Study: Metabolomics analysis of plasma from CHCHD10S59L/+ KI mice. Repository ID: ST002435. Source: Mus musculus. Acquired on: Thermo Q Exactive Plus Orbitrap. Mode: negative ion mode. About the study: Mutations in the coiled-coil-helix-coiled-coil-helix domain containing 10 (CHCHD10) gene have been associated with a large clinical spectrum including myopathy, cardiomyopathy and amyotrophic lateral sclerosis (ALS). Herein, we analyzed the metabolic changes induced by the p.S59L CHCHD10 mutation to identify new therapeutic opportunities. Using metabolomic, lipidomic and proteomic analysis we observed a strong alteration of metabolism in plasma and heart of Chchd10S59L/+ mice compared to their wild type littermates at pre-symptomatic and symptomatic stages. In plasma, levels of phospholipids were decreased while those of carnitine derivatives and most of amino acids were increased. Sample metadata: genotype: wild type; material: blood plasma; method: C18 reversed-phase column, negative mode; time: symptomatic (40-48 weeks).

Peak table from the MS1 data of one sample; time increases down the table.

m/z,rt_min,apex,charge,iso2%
274.166,9.45,2.1e5,-,-
185.081,9.45,3.5e5,-,-
357.204,9.45,3.0e5,-,-
401.230,9.46,5.7e5,1,8
373.177,9.46,4.4e5,1,-
343.140,9.46,4.0e5,1,-
336.105,9.46,2.7e5,-,-
259.119,9.46,2.4e5,-,-
130.065,9.46,2.1e5,-,-
322.128,9.47,4.8e5,1,-
118.926,9.47,3.1e5,-,-
211.097,9.47,2.9e5,-,-
268.156,9.47,2.5e5,-,-
269.013,9.47,2.4e5,-,-
297.098,9.47,3.8e5,1,-
231.087,9.49,4.4e5,1,-
583.354,9.49,2.3e5,-,-
156.102,9.49,3.3e5,-,-
585.370,9.49,3.1e5,1,-
230.082,9.50,2.8e5,-,-
459.181,9.50,3.0e5,-,-
363.206,9.50,2.9e5,1,32
373.235,9.51,1.2e6,1,-
221.082,9.51,4.0e5,1,-
329.123,9.51,3.8e5,-,-
317.115,9.52,3.4e5,1,-
299.162,9.52,2.7e5,-,-
144.923,9.53,1.2e6,-,-
213.963,9.53,7.9e5,-,-
117.918,9.54,5.0e5,-,-
118.926,9.54,3.6e5,-,-
152.034,9.54,2.3e5,-,-
146.960,9.55,5.7e5,-,-
164.926,9.56,4.3e5,-,-
244.155,9.56,2.3e5,-,-
257.101,9.56,5.9e5,1,-
375.206,9.56,5.1e5,1,27
471.181,9.56,5.1e5,1,-
378.919,9.56,2.8e5,-,-
244.127,9.56,2.3e5,-,-
571.234,9.56,2.3e5,1,-
159.102,9.57,3.9e5,1,-
311.112,9.57,2.3e5,-,-
168.102,9.57,2.0e5,-,-
418.272,9.57,3.5e5,1,-
118.926,9.58,3.6e5,-,-
192.928,9.58,2.2e5,-,-
245.103,9.58,2.1e5,-,-
366.972,9.58,2.0e5,-,-
304.914,9.59,2.0e5,-,-
157.011,9.59,3.1e5,-,-
244.029,9.60,1.0e6,1,5
298.985,9.60,7.3e5,-,-
316.948,9.60,4.2e5,-,-
254.067,9.60,4.2e5,1,-
118.926,9.60,3.4e5,-,-
143.107,9.60,2.4e5,-,-
242.944,9.61,1.1e6,-,-
268.156,9.61,1.1e6,1,-
207.066,9.62,8.6e5,1,-
245.140,9.62,5.1e5,1,-
193.050,9.62,2.2e5,-,-
143.107,9.62,7.5e5,-,-
312.146,9.62,1.9e5,-,-
255.085,9.63,4.0e5,1,-
373.235,9.63,5.5e5,1,-
118.926,9.64,3.3e5,-,-
248.961,9.64,7.1e5,1,-
310.932,9.65,5.0e5,-,-
256.059,9.65,2.1e5,-,-
486.212,9.66,3.5e5,1,-
317.115,9.66,3.6e5,1,-
311.162,9.66,2.9e5,1,-
253.106,9.67,2.8e5,-,-
228.124,9.68,9.5e5,-,-
324.055,9.69,5.1e5,1,-
361.190,9.69,4.0e5,1,29
245.056,9.69,3.2e5,-,-
348.998,9.69,3.2e5,-,-
329.161,9.69,3.4e5,-,-
289.023,9.69,3.2e5,-,-
123.080,9.69,3.1e5,-,-
258.171,9.69,2.6e5,-,-
496.102,9.69,2.2e5,1,-
292.117,9.69,2.1e5,-,-
492.201,9.69,2.0e5,-,-
431.122,9.69,2.0e5,-,-
309.005,9.70,8.4e5,-,-
457.165,9.70,6.8e5,1,-
304.026,9.70,3.1e5,-,-
197.118,9.70,2.3e5,-,-
375.203,9.70,2.1e5,-,-
313.177,9.70,1.9e5,-,-
503.120,9.70,2.1e5,-,-
651.236,9.70,2.0e5,-,-
97.065,9.70,2.0e5,-,-
435.131,9.70,1.1e6,1,-
332.020,9.70,1.1e6,1,-
428.114,9.70,8.6e5,1,-
318.041,9.70,5.8e5,-,-
645.219,9.70,2.7e5,-,-
400.008,9.70,2.6e5,-,-
509.136,9.70,2.3e5,-,-
343.188,9.70,2.2e5,-,-
75.007,9.71,7.4e5,-,-
169.086,9.71,6.1e5,1,-
119.034,9.71,5.7e5,-,-
287.023,9.71,4.9e5,-,-
225.053,9.71,9.9e5,-,-
126.099,9.71,8.0e5,-,-
300.146,9.71,5.6e5,-,-
213.113,9.71,3.8e5,-,-
255.073,9.71,3.3e5,-,-
293.041,9.71,2.1e5,-,-
328.026,9.71,2.1e5,-,-
261.008,9.72,1.2e6,1,-
345.055,9.72,1.0e6,1,-
339.038,9.72,1.0e6,-,-
372.223,9.72,3.5e5,-,-
175.097,9.72,3.1e5,-,-
272.054,9.72,3.0e5,-,-
387.203,9.72,2.5e5,-,-
267.038,9.72,4.7e5,-,-
407.025,9.72,3.5e5,-,-
201.113,9.72,2.6e5,-,-
343.167,9.72,2.5e5,-,-
154.022,9.72,2.3e5,-,-
295.167,9.72,2.2e5,-,-
118.926,9.73,3.6e5,-,-
361.151,9.73,2.8e5,-,-
482.217,9.74,2.0e5,-,-
413.042,9.74,2.9e5,-,-
318.204,9.74,3.8e5,-,-
212.002,9.75,2.8e5,-,-
179.034,9.75,2.4e5,-,-
269.140,9.75,2.1e5,-,-
119.034,9.76,4.7e5,-,-
100.932,9.77,2.3e5,-,-
254.995,9.78,3.1e5,-,-
189.002,9.78,3.3e5,-,-
107.049,9.78,2.3e5,-,-
213.074,9.79,2.8e5,-,-
165.978,9.79,2.4e5,-,-
255.124,9.80,9.5e5,1,-
339.104,9.80,2.8e5,-,-
226.145,9.80,2.7e5,-,-
301.061,9.80,3.1e5,-,-
203.128,9.81,8.0e5,1,-
271.117,9.81,7.6e5,1,-
189.113,9.81,3.3e5,-,-
162.055,9.81,9.0e5,1,-
307.078,9.81,3.6e5,1,-
253.145,9.81,2.9e5,-,-
348.052,9.81,1.9e5,-,-
259.119,9.82,6.2e5,1,-
103.919,9.82,4.0e5,-,-
109.028,9.82,3.9e5,-,-
193.087,9.82,4.5e5,1,-
422.267,9.82,3.7e5,1,-
383.219,9.83,1.1e6,1,-
295.167,9.83,6.3e5,-,-
469.165,9.83,5.5e5,1,-
135.008,9.83,2.3e5,-,-
280.117,9.83,2.3e5,-,-
373.190,9.83,2.0e5,-,-
219.102,9.84,2.6e5,-,-
237.113,9.84,2.6e5,1,-
152.034,9.84,3.2e5,-,-
265.106,9.85,7.6e5,1,-
460.213,9.85,3.0e5,1,-
336.143,9.86,4.2e5,1,-
320.058,9.86,2.6e5,-,-
194.045,9.86,7.1e5,1,-
433.114,9.86,2.3e5,-,-
211.097,9.87,7.8e5,1,-
123.026,9.87,4.2e5,1,-
118.926,9.87,3.4e5,-,-
427.155,9.87,2.7e5,1,-
154.022,9.87,4.8e5,-,-
331.180,9.87,2.7e5,1,-
381.107,9.88,5.7e5,1,-
248.986,9.88,3.2e5,-,-
372.193,9.88,2.8e5,-,-
426.204,9.88,6.3e5,1,-
173.118,9.88,6.4e5,1,-
185.027,9.89,4.8e5,-,-
253.051,9.89,4.5e5,1,-
300.182,9.90,6.6e5,1,-
118.926,9.90,3.3e5,-,-
227.129,9.91,1.0e6,1,-
419.277,9.91,6.1e5,1,-
582.377,9.91,2.1e5,1,-
337.214,9.91,6.4e5,1,-
246.038,9.91,3.0e5,-,-
170.118,9.91,2.4e5,-,-
380.043,9.91,1.9e5,-,-
196.134,9.92,1.1e6,1,-
340.050,9.92,6.0e5,1,-
168.139,9.92,5.4e5,1,-
455.239,9.92,4.7e5,1,-
444.087,9.92,4.0e5,1,-
503.238,9.92,4.0e5,1,-
404.241,9.92,3.2e5,1,-
385.047,9.92,2.0e5,-,-
376.099,9.92,1.1e6,1,-
370.083,9.92,4.7e5,1,-
298.083,9.92,4.4e5,-,-
262.106,9.92,4.0e5,-,-
324.077,9.92,2.6e5,-,-
438.070,9.92,2.3e5,-,-
226.108,9.92,2.1e5,-,-
215.092,9.93,3.0e5,-,-
297.135,9.94,4.0e5,1,-
387.178,9.94,3.3e5,1,-
377.197,9.94,2.0e5,-,-
209.118,9.95,4.3e5,-,-
296.148,9.95,2.1e5,-,-
199.097,9.96,5.0e5,1,-
299.198,9.96,8.4e5,1,-
331.131,9.96,6.1e5,-,-
245.103,9.96,4.8e5,1,-
155.070,9.96,3.0e5,-,-
253.069,9.96,6.1e5,1,-
341.208,9.96,6.1e5,-,-
385.235,9.96,4.0e5,-,-
153.055,9.96,3.9e5,-,-
118.926,9.96,3.2e5,-,-
340.138,9.97,9.5e5,-,-
280.117,9.97,3.6e5,1,-
167.107,9.97,2.2e5,-,-
357.240,9.97,6.8e5,-,-
494.217,9.97,3.8e5,1,-
157.086,9.98,1.9e5,-,-
375.167,9.99,6.9e5,1,-
257.140,9.99,4.4e5,-,-
371.219,10.00,3.5e5,-,-
195.102,10.01,2.0e5,-,-
395.256,10.01,1.0e6,1,-
273.171,10.01,2.9e5,-,-
333.183,10.02,3.4e5,1,-
225.113,10.02,1.1e6,1,-
231.124,10.02,4.3e5,-,-
293.101,10.02,1.9e5,-,-
282.172,10.03,2.4e5,-,-
360.240,10.03,4.4e5,1,-
118.926,10.03,3.4e5,-,-
183.102,10.04,3.5e5,-,-
419.277,10.05,3.0e5,1,-
236.127,10.06,3.6e5,-,-
344.103,10.06,3.0e5,-,-
197.118,10.06,2.6e5,-,-
272.104,10.06,2.1e5,-,-
314.071,10.06,3.4e5,-,-
193.035,10.06,2.3e5,-,-
412.091,10.06,2.0e5,-,-
185.045,10.07,9.7e5,1,-
350.120,10.07,7.1e5,1,-
446.303,10.07,5.6e5,1,-
281.101,10.07,5.6e5,1,-
246.039,10.07,3.2e5,-,-
418.108,10.07,2.2e5,-,-
475.183,10.07,2.2e5,1,-
329.104,10.08,3.2e5,-,-
295.078,10.08,2.2e5,-,-
275.151,10.09,4.5e5,1,-
169.086,10.09,3.4e5,-,-
401.157,10.10,6.7e5,1,-
245.103,10.11,4.6e5,-,-
118.926,10.11,3.1e5,-,-
285.135,10.11,7.0e5,1,-
441.171,10.12,1.9e5,-,-
355.224,10.12,1.2e6,1,-
257.140,10.12,5.7e5,-,-
405.204,10.13,2.0e5,-,-
270.172,10.14,3.4e5,1,-
229.108,10.14,2.0e5,-,-
118.926,10.14,3.2e5,-,-
251.129,10.15,2.1e5,-,-
282.171,10.16,4.9e5,1,-
244.156,10.16,3.5e5,1,-
276.182,10.16,2.8e5,-,-
241.119,10.16,2.0e5,-,-
472.249,10.17,3.9e5,1,-
428.227,10.17,2.8e5,1,-
185.081,10.17,2.2e5,-,-
313.120,10.18,6.2e5,1,-
332.151,10.18,6.1e5,1,-
118.926,10.19,3.6e5,-,-
155.107,10.19,2.7e5,-,-
221.058,10.19,2.4e5,-,-
321.182,10.20,2.9e5,-,-
241.108,10.20,8.2e5,1,-
325.214,10.21,2.3e5,1,-
311.151,10.21,2.2e5,1,-
291.122,10.21,5.4e5,-,-
316.213,10.21,2.4e5,1,-
310.222,10.22,2.5e5,-,-
192.928,10.22,2.4e5,-,-
211.097,10.22,2.4e5,-,-
126.904,10.22,2.0e5,-,-
245.140,10.23,7.0e5,1,-
118.926,10.23,3.4e5,-,-
239.090,10.23,3.2e5,-,-
259.155,10.23,2.6e5,1,-
446.906,10.23,1.9e5,-,-
310.931,10.23,6.7e5,-,-
90.932,10.23,2.1e5,-,-
173.925,10.24,3.2e5,-,-
118.926,10.25,3.3e5,-,-
121.028,10.25,4.7e5,-,-
444.218,10.25,2.0e5,-,-
285.135,10.25,6.2e5,-,-
288.161,10.25,2.5e5,-,-
329.161,10.26,2.0e5,-,-
193.050,10.27,2.0e5,-,-
263.129,10.28,2.6e5,-,-
199.097,10.28,4.1e5,-,-
423.212,10.29,6.4e5,1,-
285.066,10.29,6.1e5,1,-
372.214,10.29,5.2e5,1,-
248.127,10.29,5.0e5,-,-
295.117,10.29,3.3e5,-,-
425.217,10.29,2.6e5,-,-
313.178,10.29,2.4e5,-,-
228.124,10.29,2.2e5,-,-
273.135,10.29,1.2e6,1,-
139.112,10.29,6.2e5,-,-
326.071,10.29,6.1e5,-,-
430.108,10.29,6.1e5,1,-
284.104,10.29,5.6e5,1,34
356.103,10.29,4.9e5,1,-
472.230,10.29,3.5e5,1,-
536.371,10.29,2.9e5,1,-
310.098,10.29,2.5e5,-,-
447.199,10.29,2.1e5,-,-
371.068,10.29,2.0e5,-,-
131.943,10.29,9.4e5,-,-
475.279,10.29,4.5e5,1,-
450.248,10.29,4.0e5,1,-
323.021,10.29,2.0e5,-,-
183.102,10.30,6.0e5,-,-
424.091,10.30,2.6e5,-,-
61.987,10.30,3.5e5,-,-
359.071,10.31,4.3e5,-,-
353.054,10.31,3.4e5,1,-
258.171,10.31,2.2e5,-,-
321.182,10.32,2.5e5,1,-
118.926,10.33,3.4e5,-,-
439.244,10.33,2.4e5,1,-
231.124,10.33,1.2e6,-,-
461.322,10.35,2.0e5,-,-
100.932,10.35,2.2e5,-,-
291.122,10.36,5.3e5,-,-
253.145,10.36,3.9e5,-,-
425.266,10.36,6.2e5,-,-
166.086,10.37,5.2e5,-,-
271.155,10.37,4.1e5,-,-
405.126,10.37,2.9e5,-,-
375.051,10.37,2.1e5,-,-
351.071,10.38,6.5e5,-,-
460.319,10.38,5.9e5,-,-
627.172,10.38,5.4e5,-,-
559.045,10.38,4.5e5,-,-
604.201,10.38,4.5e5,-,-
724.361,10.38,4.4e5,-,-
789.340,10.38,3.7e5,1,-
475.245,10.38,3.4e5,-,-
489.213,10.38,3.2e5,-,-
234.074,10.38,2.4e5,-,-
535.208,10.38,2.2e5,-,-
551.181,10.38,2.2e5,-,-
739.172,10.38,1.9e5,-,-
671.185,10.38,1.1e6,-,-
145.050,10.38,8.8e5,-,-
419.058,10.38,8.4e5,-,-
677.201,10.38,6.0e5,1,-
257.140,10.38,5.6e5,-,-
357.240,10.38,5.1e5,-,-
283.083,10.38,5.0e5,-,-
270.143,10.38,4.8e5,-,-
139.013,10.38,3.7e5,-,-
353.068,10.38,2.3e5,-,-
285.081,10.38,1.9e5,-,-
325.156,10.38,9.9e5,1,-
309.086,10.38,8.5e5,-,-
102.956,10.38,7.1e5,-,-
324.143,10.38,4.9e5,-,-
371.055,10.38,4.8e5,-,-
737.327,10.38,4.0e5,-,-
733.309,10.38,3.5e5,-,-
445.061,10.38,3.3e5,-,-
238.931,10.38,2.5e5,-,-
558.217,10.38,2.4e5,-,-
231.160,10.38,2.1e5,-,-
373.187,10.38,2.1e5,-,-
379.059,10.38,2.0e5,-,-
405.206,10.38,1.9e5,-,-
284.151,10.38,1.9e5,-,-
497.075,10.39,1.2e6,1,-
182.118,10.39,1.2e6,-,-
